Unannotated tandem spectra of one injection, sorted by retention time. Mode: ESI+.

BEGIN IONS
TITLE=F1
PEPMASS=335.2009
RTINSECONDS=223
116.014 31
122.028 28
162.021 100
198.075 45
211.174 30
235.087 28
299.149 31
313.299 30
317.114 34
318.176 55
END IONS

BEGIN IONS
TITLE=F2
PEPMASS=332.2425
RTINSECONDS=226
107.045 32
144.108 33
149.058 100
162.020 33
177.092 28
190.132 34
255.155 31
313.211 31
317.263 30
332.238 51
END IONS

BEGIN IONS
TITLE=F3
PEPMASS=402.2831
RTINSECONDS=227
107.088 20
121.099 29
141.055 19
145.048 27
163.146 18
177.163 20
228.009 21
383.261 25
400.270 72
402.285 100
END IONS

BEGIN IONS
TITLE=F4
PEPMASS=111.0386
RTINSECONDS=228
74.973 98
99.016 100
END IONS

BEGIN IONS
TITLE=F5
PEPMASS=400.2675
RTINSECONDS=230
103.078 26
112.114 26
121.101 23
131.069 49
145.045 23
179.148 25
242.924 36
312.122 23
363.155 30
400.272 100
END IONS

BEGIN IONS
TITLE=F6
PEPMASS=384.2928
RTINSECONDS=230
115.074 40
119.090 34
162.063 35
190.972 38
191.107 50
195.065 39
247.140 34
255.104 35
367.271 100
382.264 64
END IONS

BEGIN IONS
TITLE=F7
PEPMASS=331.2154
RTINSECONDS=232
105.031 51
137.054 46
149.063 100
209.119 35
254.057 52
265.100 39
272.121 52
277.118 40
295.183 56
297.172 43
END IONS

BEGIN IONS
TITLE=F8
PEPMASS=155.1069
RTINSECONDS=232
95.087 71
99.075 22
109.106 24
113.095 30
120.934 18
133.055 32
137.093 48
138.099 25
155.104 100
END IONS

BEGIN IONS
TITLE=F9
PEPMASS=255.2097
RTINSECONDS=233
81.071 59
105.066 54
123.115 73
129.061 47
129.095 70
151.097 67
161.130 55
199.148 76
214.169 50
239.145 100
END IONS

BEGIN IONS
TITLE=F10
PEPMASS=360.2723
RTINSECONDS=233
85.027 57
123.119 46
163.075 100
179.049 47
179.140 46
184.086 43
243.907 56
289.173 46
343.144 46
360.269 84
END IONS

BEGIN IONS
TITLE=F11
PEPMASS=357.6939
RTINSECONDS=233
105.033 60
114.135 65
147.104 63
163.074 100
165.040 62
179.048 70
184.075 62
268.822 57
278.948 64
329.196 57
END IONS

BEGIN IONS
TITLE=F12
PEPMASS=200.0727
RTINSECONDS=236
91.055 100
107.088 46
145.011 5
155.014 80
156.138 42
156.804 39
159.974 39
182.997 34
183.148 40
183.810 18
END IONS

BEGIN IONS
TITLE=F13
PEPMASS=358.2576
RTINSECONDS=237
85.032 9
104.105 13
151.147 17
162.018 24
163.074 18
164.078 10
179.146 14
184.071 15
269.170 20
358.256 100
END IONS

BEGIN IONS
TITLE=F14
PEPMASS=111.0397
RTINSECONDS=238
74.973 73
87.000 90
88.024 73
89.941 27
91.927 100
98.911 79
98.951 52
99.910 38
99.999 30
100.061 17
END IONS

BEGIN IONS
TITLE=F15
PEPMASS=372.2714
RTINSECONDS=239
99.082 46
125.062 27
165.165 28
184.074 27
191.087 34
224.082 31
273.184 29
295.196 27
311.174 31
372.275 100
END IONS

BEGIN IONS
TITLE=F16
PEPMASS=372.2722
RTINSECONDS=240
109.097 33
134.064 36
175.071 29
217.082 34
262.063 27
272.164 30
311.195 34
353.121 43
370.365 30
372.274 100
END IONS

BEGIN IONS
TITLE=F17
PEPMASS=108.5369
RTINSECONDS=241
87.003 63
97.513 38
98.513 100
100.025 28
100.443 29
104.691 25
END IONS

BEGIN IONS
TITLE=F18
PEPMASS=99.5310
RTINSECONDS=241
80.992 48
88.021 100
99.534 54
END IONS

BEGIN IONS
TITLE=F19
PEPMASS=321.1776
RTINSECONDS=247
124.039 79
152.033 66
163.069 68
172.098 74
181.125 100
192.089 64
211.139 62
243.153 72
263.171 79
304.311 72
END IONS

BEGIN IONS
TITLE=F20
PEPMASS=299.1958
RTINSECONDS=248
84.044 25
101.074 29
129.067 27
130.049 90
147.080 42
148.059 25
263.239 30
283.171 29
283.268 25
299.200 100
END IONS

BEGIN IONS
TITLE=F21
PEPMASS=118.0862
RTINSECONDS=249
116.984 19
117.913 14
117.964 15
118.085 100
END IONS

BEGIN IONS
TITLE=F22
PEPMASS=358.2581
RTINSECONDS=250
95.084 21
127.073 10
137.134 30
145.050 11
155.142 19
163.071 12
214.154 9
221.164 10
356.206 11
358.258 100
END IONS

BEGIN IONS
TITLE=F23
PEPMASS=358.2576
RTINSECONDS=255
80.947 10
95.085 26
137.131 25
144.103 10
161.130 8
163.073 19
167.068 11
179.145 11
286.132 10
358.259 100
END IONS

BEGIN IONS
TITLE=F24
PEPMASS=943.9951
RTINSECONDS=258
193.118 37
435.175 34
510.179 33
544.248 31
606.819 32
643.386 39
681.214 30
811.315 46
862.824 37
943.990 100
END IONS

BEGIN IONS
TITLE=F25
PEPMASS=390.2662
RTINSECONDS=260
94.034 49
113.135 58
133.103 51
149.022 100
161.130 73
183.096 51
187.110 52
276.232 49
353.181 46
376.998 52
END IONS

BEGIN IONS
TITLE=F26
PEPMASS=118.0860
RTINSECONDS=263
101.026 18
118.086 100
END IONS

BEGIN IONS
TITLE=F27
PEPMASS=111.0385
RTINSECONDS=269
79.013 53
87.005 100
87.051 50
97.029 75
99.011 79
END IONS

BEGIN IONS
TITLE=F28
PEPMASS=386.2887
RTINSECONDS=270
99.042 33
140.063 31
214.108 30
225.197 37
226.119 31
277.132 33
281.174 33
347.070 31
369.253 32
386.287 100
END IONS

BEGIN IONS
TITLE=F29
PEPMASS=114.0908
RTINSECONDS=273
77.270 12
114.092 100
END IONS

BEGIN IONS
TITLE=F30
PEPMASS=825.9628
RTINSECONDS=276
223.131 33
295.215 32
375.051 35
387.155 33
581.181 46
581.948 32
601.673 38
665.415 40
693.937 42
825.965 100
END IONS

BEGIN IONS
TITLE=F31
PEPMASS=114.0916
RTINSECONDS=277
113.885 8
114.063 12
114.090 100
114.140 4
END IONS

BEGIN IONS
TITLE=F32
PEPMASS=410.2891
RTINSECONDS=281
91.058 19
99.079 17
107.085 11
147.116 10
151.113 14
231.226 13
273.030 12
322.126 10
351.223 10
410.289 100
END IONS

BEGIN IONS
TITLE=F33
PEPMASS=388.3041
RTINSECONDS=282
162.017 20
167.146 17
183.172 20
213.187 20
227.203 19
253.193 17
284.138 17
311.224 18
343.848 19
388.308 100
END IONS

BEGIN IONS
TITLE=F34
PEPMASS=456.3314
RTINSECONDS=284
121.105 12
133.106 13
135.125 18
145.057 17
161.138 12
199.092 13
294.874 14
297.175 13
393.841 13
456.335 100
END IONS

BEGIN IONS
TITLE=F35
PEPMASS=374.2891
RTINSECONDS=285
102.054 30
144.101 29
173.052 24
189.117 22
301.129 24
313.912 26
327.212 24
332.219 31
337.249 34
374.290 100
END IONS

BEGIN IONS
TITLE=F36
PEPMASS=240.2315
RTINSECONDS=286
95.089 12
99.083 13
113.129 12
164.078 12
174.876 10
183.169 9
184.201 6
218.784 10
224.121 8
240.232 100
END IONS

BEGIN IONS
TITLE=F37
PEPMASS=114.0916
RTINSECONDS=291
111.994 14
114.092 100
END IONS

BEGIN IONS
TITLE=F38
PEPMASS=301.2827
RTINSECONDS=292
90.061 57
121.102 45
152.940 58
155.131 47
177.047 49
192.004 47
224.889 52
240.232 100
279.124 44
283.185 44
END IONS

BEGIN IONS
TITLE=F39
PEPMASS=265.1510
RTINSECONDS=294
109.097 64
155.104 87
173.119 62
201.148 58
205.046 61
217.129 71
226.137 100
236.204 66
254.136 68
254.197 62
END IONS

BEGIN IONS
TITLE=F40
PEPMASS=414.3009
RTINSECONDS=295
146.047 39
147.082 37
165.124 44
175.116 57
181.082 44
199.061 51
322.254 48
322.929 44
379.244 44
414.306 100
END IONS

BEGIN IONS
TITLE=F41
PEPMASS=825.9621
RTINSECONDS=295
143.060 41
199.117 41
246.917 39
263.907 44
341.206 38
368.970 38
382.153 42
403.047 42
822.001 46
825.967 100
END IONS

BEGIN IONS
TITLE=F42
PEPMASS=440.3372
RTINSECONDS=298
95.088 55
99.085 49
120.987 50
140.070 52
165.132 62
191.109 60
326.892 48
438.316 49
438.355 46
440.341 100
END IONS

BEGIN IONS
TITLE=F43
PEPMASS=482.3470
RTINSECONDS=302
145.042 20
147.122 30
155.067 20
159.098 21
261.182 23
311.195 22
321.259 20
454.396 20
479.768 20
482.350 100
END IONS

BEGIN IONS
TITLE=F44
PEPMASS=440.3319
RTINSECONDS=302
97.101 42
138.061 51
226.068 41
257.111 72
275.219 46
288.849 42
320.283 38
407.280 46
438.321 80
440.336 100
END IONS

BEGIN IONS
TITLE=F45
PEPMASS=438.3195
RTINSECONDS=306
125.059 12
144.104 18
167.148 9
221.164 9
230.058 10
277.220 18
281.054 9
320.149 10
380.953 10
438.321 100
END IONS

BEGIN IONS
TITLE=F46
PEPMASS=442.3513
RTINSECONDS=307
85.029 10
140.075 6
144.098 7
183.142 6
213.114 5
227.129 6
267.159 5
281.084 5
365.266 8
442.352 100
END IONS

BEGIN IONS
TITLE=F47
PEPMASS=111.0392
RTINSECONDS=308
81.521 60
83.048 38
88.024 100
89.762 15
96.529 54
97.011 31
98.305 44
98.511 46
99.530 52
108.538 50
END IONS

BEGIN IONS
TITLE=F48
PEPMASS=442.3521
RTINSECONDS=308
82.078 8
95.088 9
135.120 8
140.073 8
181.168 9
245.225 18
351.257 8
396.208 8
399.157 8
442.353 100
END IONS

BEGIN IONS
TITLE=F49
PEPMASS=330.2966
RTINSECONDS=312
95.049 38
105.039 25
140.084 38
149.060 100
149.131 30
150.063 28
171.101 25
176.914 31
277.264 32
312.280 25
END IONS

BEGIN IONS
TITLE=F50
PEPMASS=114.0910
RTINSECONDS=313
97.061 42
107.742 45
114.093 100
END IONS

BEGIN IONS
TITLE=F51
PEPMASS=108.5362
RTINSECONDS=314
96.012 39
97.516 42
98.010 37
98.511 100
END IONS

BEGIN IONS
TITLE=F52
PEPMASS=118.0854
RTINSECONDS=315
116.969 17
117.053 14
118.033 18
118.086 100
118.126 16
END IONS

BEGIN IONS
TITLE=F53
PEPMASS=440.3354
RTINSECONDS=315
85.026 4
123.116 4
127.110 5
147.116 7
163.140 4
233.225 3
261.228 6
279.231 8
381.258 4
440.336 100
END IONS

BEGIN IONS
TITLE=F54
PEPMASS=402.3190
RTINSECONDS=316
175.016 27
197.055 34
287.155 27
329.009 29
331.129 41
337.208 45
341.236 28
387.196 89
400.290 27
402.321 100
END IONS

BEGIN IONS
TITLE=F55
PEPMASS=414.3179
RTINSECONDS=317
85.032 20
145.047 16
187.127 14
267.169 17
299.166 14
338.334 14
346.241 15
379.279 15
396.263 15
414.320 100
END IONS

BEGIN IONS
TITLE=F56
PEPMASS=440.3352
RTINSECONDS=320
90.979 12
99.078 9
107.045 9
144.106 9
266.166 11
270.151 9
279.235 14
280.237 9
363.269 10
440.333 100
END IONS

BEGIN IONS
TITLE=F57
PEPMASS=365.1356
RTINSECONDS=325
90.975 68
91.053 88
137.054 100
163.051 63
173.133 78
177.092 75
263.097 52
286.984 71
330.265 63
336.191 55
END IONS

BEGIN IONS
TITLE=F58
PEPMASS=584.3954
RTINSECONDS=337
89.061 69
101.056 51
111.081 41
153.088 45
284.188 100
284.252 42
285.195 45
286.188 100
309.200 53
582.351 55
END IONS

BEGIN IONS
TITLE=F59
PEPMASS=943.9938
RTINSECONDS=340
211.059 36
289.133 45
337.099 42
424.485 37
435.196 39
461.279 39
625.367 38
647.315 38
866.011 36
943.994 100
END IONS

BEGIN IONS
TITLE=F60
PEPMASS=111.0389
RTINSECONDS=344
90.528 38
92.726 25
95.309 18
97.014 27
98.010 41
98.514 100
99.513 81
99.531 30
100.505 34
107.169 15
END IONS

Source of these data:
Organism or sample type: Homo sapiens
MS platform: maXis
Study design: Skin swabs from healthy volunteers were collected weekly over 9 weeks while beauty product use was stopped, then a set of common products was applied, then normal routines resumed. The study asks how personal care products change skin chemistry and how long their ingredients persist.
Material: skin swab, Armpit
Time: week 9
Treatment: personal products resumed
Method: C18 positive ESI, maXis Q-TOF
Clinical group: healthy
Study: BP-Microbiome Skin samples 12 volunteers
